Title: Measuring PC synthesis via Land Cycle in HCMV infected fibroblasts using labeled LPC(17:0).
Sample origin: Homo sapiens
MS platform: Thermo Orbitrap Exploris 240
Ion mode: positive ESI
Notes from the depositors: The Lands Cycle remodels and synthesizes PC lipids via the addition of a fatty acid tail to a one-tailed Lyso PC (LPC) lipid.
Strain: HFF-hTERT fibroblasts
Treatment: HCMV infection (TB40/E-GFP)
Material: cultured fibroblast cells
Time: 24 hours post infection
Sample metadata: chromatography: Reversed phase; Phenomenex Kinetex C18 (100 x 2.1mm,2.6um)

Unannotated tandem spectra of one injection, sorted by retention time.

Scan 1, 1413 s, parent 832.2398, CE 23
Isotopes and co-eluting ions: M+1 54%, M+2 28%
minor (up to 10%): 335.858
intermediate (10 to 30%): 221.085; 228.965; 239.095; 256.157; 281.051; 299.062; 415.038; 429.089; 503.104; 655.480
dominant (over 30%): 202.078; 355.070

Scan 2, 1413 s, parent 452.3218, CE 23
intermediate (10 to 30%): 50.899; 73.039; 128.008; 156.027; 219.237; 228.958; 228.973; 248.246; 278.267; 394.985
dominant (over 30%): 202.078

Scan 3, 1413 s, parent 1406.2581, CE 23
dominant (over 30%): 442.799; 616.304; 894.878; 895.083; 1316.147

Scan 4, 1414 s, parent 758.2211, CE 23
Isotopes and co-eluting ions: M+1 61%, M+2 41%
minor (up to 10%): 86.925; 167.056; 228.970; 236.101; 295.102; 299.082; 341.018; 546.413; 667.728; 758.218
intermediate (10 to 30%): 149.045; 202.078; 221.085; 239.095; 281.051
dominant (over 30%): 299.062; 355.070; 359.029; 415.036; 429.088; 503.108

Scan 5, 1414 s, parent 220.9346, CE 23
intermediate (10 to 30%): 52.002; 186.212; 203.083
dominant (over 30%): 90.977; 202.078

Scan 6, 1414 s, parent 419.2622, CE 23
intermediate (10 to 30%): 53.782; 54.521; 58.662; 60.461; 66.155; 66.828; 67.179; 68.508; 70.159; 74.670; 79.132; 95.535; 103.567; 187.351; 190.597; 196.317; 283.774; 351.173
dominant (over 30%): 202.078

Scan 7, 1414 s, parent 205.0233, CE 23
intermediate (10 to 30%): 88.978; 203.082
dominant (over 30%): 202.078; 205.023

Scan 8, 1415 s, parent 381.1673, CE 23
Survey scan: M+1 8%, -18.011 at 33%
minor (up to 10%): 105.928; 133.874; 209.210; 224.072; 286.237; 292.852
intermediate (10 to 30%): 202.078
dominant (over 30%): 381.167

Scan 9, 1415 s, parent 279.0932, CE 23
minor (up to 10%): 74.960; 104.103; 203.086; 238.063
dominant (over 30%): 202.077; 279.093

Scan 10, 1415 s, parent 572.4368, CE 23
intermediate (10 to 30%): 78.102; 89.060; 242.179; 319.179; 394.815; 409.766; 475.035; 545.532
dominant (over 30%): 202.078

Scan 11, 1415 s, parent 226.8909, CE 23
intermediate (10 to 30%): 58.055; 64.008; 83.117; 93.018; 101.860; 170.925
dominant (over 30%): 202.078

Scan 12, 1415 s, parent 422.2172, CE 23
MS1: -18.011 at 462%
dominant (over 30%): 101.996; 110.025; 147.943; 157.918; 228.967; 233.868; 341.910; 390.768

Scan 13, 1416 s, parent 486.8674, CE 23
dominant (over 30%): 96.877; 103.977; 225.806; 306.096; 383.070

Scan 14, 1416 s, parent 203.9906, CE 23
intermediate (10 to 30%): 146.028; 153.008
dominant (over 30%): 203.991

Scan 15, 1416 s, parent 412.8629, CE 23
dominant (over 30%): 52.526; 57.793; 60.349; 77.272; 82.470; 87.185; 89.691; 98.681; 103.386; 104.707; 110.261; 123.796

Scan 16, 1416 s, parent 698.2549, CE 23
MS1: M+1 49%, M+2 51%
dominant (over 30%): 228.968; 239.095; 280.083; 333.656; 351.433; 369.122; 392.270; 512.941; 690.200

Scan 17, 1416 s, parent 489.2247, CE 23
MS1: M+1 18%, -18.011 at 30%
minor (up to 10%): 69.974; 423.383; 431.979
dominant (over 30%): 489.225

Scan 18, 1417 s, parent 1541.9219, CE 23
dominant (over 30%): 150.824; 163.954; 189.838; 201.553; 206.623; 214.423; 316.172; 391.260; 505.264; 515.482; 561.493; 608.226; 1321.767

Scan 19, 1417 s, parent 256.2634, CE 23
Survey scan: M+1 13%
minor (up to 10%): 91.949; 141.098
dominant (over 30%): 256.263

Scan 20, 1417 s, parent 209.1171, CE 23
dominant (over 30%): 135.080; 209.117

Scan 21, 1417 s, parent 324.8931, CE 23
dominant (over 30%): 52.947; 54.904; 57.087; 65.895; 170.070; 188.889; 296.256

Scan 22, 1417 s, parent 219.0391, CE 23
intermediate (10 to 30%): 93.866
dominant (over 30%): 90.978; 219.039

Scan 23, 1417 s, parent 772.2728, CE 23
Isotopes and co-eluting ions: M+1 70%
dominant (over 30%): 295.105; 382.419; 529.493; 564.572; 759.887

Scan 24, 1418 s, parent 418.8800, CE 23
dominant (over 30%): 51.124; 51.217; 58.093; 66.943; 74.141; 118.202; 191.560; 202.472; 252.662; 326.748; 330.786; 386.622

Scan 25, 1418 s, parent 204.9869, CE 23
minor (up to 10%): 115.915; 127.864; 132.936; 151.870; 176.203
intermediate (10 to 30%): 88.978; 90.018; 91.032; 202.090
dominant (over 30%): 204.987

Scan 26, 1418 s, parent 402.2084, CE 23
dominant (over 30%): 55.279; 63.867; 105.479; 108.428; 118.813; 243.334; 281.127; 317.058

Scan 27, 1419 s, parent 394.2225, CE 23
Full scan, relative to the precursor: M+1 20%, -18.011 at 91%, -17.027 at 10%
dominant (over 30%): 75.948; 104.958; 153.165; 299.692

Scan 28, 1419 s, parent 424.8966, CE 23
dominant (over 30%): 202.066

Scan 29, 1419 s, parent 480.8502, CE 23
dominant (over 30%): 69.041; 111.072; 241.845; 398.919

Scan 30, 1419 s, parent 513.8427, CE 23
dominant (over 30%): 62.990; 205.227; 216.157; 228.964; 232.060; 260.763; 463.941; 495.978

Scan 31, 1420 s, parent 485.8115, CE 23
dominant (over 30%): 56.025; 69.014; 88.092; 122.142; 164.096; 213.837; 299.063; 397.435

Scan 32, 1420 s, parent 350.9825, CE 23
intermediate (10 to 30%): 51.973; 162.157; 187.826; 204.994; 205.213; 261.855; 326.078
dominant (over 30%): 90.977; 202.089; 282.904

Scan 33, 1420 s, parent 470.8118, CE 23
dominant (over 30%): 136.056; 176.180; 443.371

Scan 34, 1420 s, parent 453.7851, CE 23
dominant (over 30%): 140.815; 141.038; 209.882; 385.297

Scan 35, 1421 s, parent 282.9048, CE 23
dominant (over 30%): 54.003; 138.078; 139.066; 202.089; 220.834; 253.202; 271.898

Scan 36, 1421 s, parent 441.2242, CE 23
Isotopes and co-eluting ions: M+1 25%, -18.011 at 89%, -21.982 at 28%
minor (up to 10%): 50.039; 112.123; 266.989; 347.341; 404.959
dominant (over 30%): 441.224

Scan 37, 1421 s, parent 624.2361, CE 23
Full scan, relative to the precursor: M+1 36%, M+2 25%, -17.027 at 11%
dominant (over 30%): 66.977; 75.059; 88.978; 135.946; 302.790; 343.681; 484.060

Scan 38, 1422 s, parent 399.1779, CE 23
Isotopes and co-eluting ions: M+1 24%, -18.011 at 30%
minor (up to 10%): 50.741; 58.684; 61.266; 63.650; 64.160; 71.803; 95.840; 99.383; 186.674
dominant (over 30%): 399.177

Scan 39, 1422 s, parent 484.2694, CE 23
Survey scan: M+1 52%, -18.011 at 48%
dominant (over 30%): 57.942; 105.946; 133.156; 156.145; 202.090; 228.968; 250.006; 283.337; 419.029; 484.275

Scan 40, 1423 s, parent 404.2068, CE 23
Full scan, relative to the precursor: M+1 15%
dominant (over 30%): 69.566; 70.660; 86.508; 103.865; 124.200; 136.750; 154.093; 179.470; 180.592; 185.477; 206.750; 300.447; 387.481

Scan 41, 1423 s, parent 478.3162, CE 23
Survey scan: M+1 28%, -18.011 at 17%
dominant (over 30%): 115.883; 183.053; 202.090; 207.048; 269.732; 287.750; 459.943; 469.230

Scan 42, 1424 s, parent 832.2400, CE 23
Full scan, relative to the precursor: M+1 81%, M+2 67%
minor (up to 10%): 118.022; 139.985; 141.052; 178.907; 493.750; 614.085; 674.334
intermediate (10 to 30%): 221.085; 239.094; 281.051; 415.035; 429.089
dominant (over 30%): 299.062; 355.070

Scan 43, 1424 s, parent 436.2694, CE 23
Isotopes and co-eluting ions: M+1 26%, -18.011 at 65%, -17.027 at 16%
dominant (over 30%): 50.999; 114.027; 156.185; 228.966; 416.393

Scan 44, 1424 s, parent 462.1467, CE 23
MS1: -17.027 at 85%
dominant (over 30%): 50.944; 53.052; 88.978; 184.049; 225.752; 292.355; 355.931; 371.773

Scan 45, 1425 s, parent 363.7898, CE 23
dominant (over 30%): 77.904; 167.194; 182.231

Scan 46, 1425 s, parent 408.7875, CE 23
dominant (over 30%): 225.805; 228.970; 336.898

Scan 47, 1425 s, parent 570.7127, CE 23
dominant (over 30%): 65.025; 100.130; 124.847; 163.086; 228.969; 293.170; 552.676; 559.938

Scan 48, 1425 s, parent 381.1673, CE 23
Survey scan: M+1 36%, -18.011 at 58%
minor (up to 10%): 57.031; 116.106; 123.909; 125.851; 228.964; 337.963
intermediate (10 to 30%): 202.089
dominant (over 30%): 381.167

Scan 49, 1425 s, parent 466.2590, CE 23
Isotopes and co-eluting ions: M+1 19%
intermediate (10 to 30%): 400.995
dominant (over 30%): 71.013; 127.035; 202.089; 228.966; 372.391; 426.423

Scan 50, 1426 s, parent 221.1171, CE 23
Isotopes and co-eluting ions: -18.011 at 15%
minor (up to 10%): 88.864
dominant (over 30%): 90.977; 221.117

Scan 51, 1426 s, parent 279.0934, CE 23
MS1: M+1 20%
minor (up to 10%): 60.075; 68.925; 68.998; 91.858; 107.935; 128.173; 139.859; 169.850
dominant (over 30%): 279.093

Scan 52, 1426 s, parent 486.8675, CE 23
dominant (over 30%): 70.958; 75.879; 112.074; 134.039; 226.076; 228.963; 257.978; 272.244; 278.060; 347.854; 422.922; 462.805

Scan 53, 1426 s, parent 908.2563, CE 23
dominant (over 30%): 168.207; 238.905; 264.210; 296.161; 384.823; 429.089

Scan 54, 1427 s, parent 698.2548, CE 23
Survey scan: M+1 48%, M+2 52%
dominant (over 30%): 90.102; 108.928; 131.891; 133.980; 146.810; 259.006; 263.145; 517.910

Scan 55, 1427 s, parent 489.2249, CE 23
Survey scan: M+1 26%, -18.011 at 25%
minor (up to 10%): 54.690; 60.203; 71.218; 72.532; 92.239; 108.583; 182.255; 214.204
dominant (over 30%): 489.225

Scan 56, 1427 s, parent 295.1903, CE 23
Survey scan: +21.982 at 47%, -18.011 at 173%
dominant (over 30%): 52.058; 75.919; 164.921; 202.089; 226.827

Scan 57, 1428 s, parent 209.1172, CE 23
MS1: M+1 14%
dominant (over 30%): 135.080; 209.117

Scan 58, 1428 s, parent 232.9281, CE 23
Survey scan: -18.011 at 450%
dominant (over 30%): 97.086; 127.158; 153.873; 195.872; 202.090

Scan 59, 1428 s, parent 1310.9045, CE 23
intermediate (10 to 30%): 375.950; 783.218; 856.962; 1048.331; 1197.736
dominant (over 30%): 202.078

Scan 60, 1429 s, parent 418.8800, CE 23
intermediate (10 to 30%): 53.923; 99.024; 188.873; 188.920; 254.229; 378.894
dominant (over 30%): 202.078

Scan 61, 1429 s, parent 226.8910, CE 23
intermediate (10 to 30%): 60.059; 90.976; 102.006; 130.864
dominant (over 30%): 202.078; 226.891

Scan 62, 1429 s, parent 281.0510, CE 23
intermediate (10 to 30%): 83.064; 99.912; 197.002; 203.083; 281.051
dominant (over 30%): 202.078

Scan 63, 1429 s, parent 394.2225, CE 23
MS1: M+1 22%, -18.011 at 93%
intermediate (10 to 30%): 56.110; 57.848; 91.302; 107.390; 112.262; 156.757; 203.084; 219.315; 376.070
dominant (over 30%): 202.078
